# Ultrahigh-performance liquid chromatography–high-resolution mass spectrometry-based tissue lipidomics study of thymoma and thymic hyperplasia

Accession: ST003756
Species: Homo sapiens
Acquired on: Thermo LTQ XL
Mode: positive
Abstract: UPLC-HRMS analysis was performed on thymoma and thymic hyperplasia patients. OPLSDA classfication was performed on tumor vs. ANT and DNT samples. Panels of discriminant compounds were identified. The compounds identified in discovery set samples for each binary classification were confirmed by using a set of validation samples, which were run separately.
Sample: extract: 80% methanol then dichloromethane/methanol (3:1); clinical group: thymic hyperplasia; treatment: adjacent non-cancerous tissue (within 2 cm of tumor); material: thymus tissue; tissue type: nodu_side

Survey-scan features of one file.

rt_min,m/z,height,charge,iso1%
17.50,905.788,4.9e3,-,-
17.50,988.921,4.1e3,1,51
17.50,935.798,3.8e3,1,88
17.52,909.784,3.5e4,1,61
17.52,905.863,1.6e4,-,-
17.52,905.878,7.4e3,-,-
17.52,984.890,7.0e3,1,97
17.52,226.211,4.8e3,2,44
17.54,103.764,4.1e4,-,-
17.54,925.758,1.1e4,1,80
17.54,103.876,7.3e3,-,-
17.54,879.848,7.0e3,-,-
17.54,905.775,6.0e3,-,-
17.54,879.788,5.1e3,1,63
17.54,879.777,3.3e3,-,-
17.54,888.869,2.8e3,-,-
17.55,883.769,2.2e4,1,71
17.55,909.853,1.3e4,-,-
17.55,196.846,1.3e4,-,-
17.55,899.743,6.4e3,1,65
17.55,429.231,5.1e3,-,-
17.55,117.101,4.7e3,-,-
17.55,876.779,4.0e3,-,-
17.55,219.707,3.1e3,-,-
17.55,822.790,3.0e3,-,-
17.57,886.819,6.3e3,-,-
17.57,914.850,2.9e3,-,-
17.59,860.805,9.3e3,1,65
17.59,502.290,7.0e3,-,-
17.59,198.729,6.3e3,-,-
17.60,786.767,3.1e4,1,59
17.60,812.782,4.8e3,1,57
17.62,760.751,8.7e3,1,65
17.62,888.835,5.7e3,1,74
17.62,852.777,3.4e3,-,-
17.64,862.819,1.0e4,1,56
17.64,836.803,6.6e3,1,67
17.65,892.830,4.6e4,1,52
17.65,946.875,1.9e4,1,50
17.65,919.848,1.8e4,-,-
17.65,864.835,5.4e3,1,78
17.65,916.865,3.9e3,-,-
17.65,891.854,3.9e3,-,-
17.65,810.787,3.8e3,-,-
17.67,920.861,3.0e4,1,57
17.67,1010.889,2.8e3,-,-
17.69,101.097,1.3e4,-,-
17.69,121.120,6.1e3,-,-
17.71,100.986,2.6e4,-,-
17.71,885.785,1.3e4,1,57
17.71,901.759,4.2e3,1,56
17.72,806.793,7.6e3,1,46
17.76,794.931,3.1e3,-,-
17.78,960.892,6.8e4,1,61
17.78,986.906,1.2e4,1,60
17.78,103.653,7.3e3,-,-
17.79,100.874,1.6e4,-,-
17.79,103.988,9.8e3,-,-
17.79,927.774,2.9e3,-,-
17.81,100.762,3.0e4,-,-
17.81,103.877,1.9e4,-,-
17.81,911.799,9.6e3,1,81
17.81,937.886,6.5e3,-,-
17.81,937.815,3.2e3,-,-
17.85,196.848,7.2e3,-,-
17.88,814.796,6.3e3,-,-
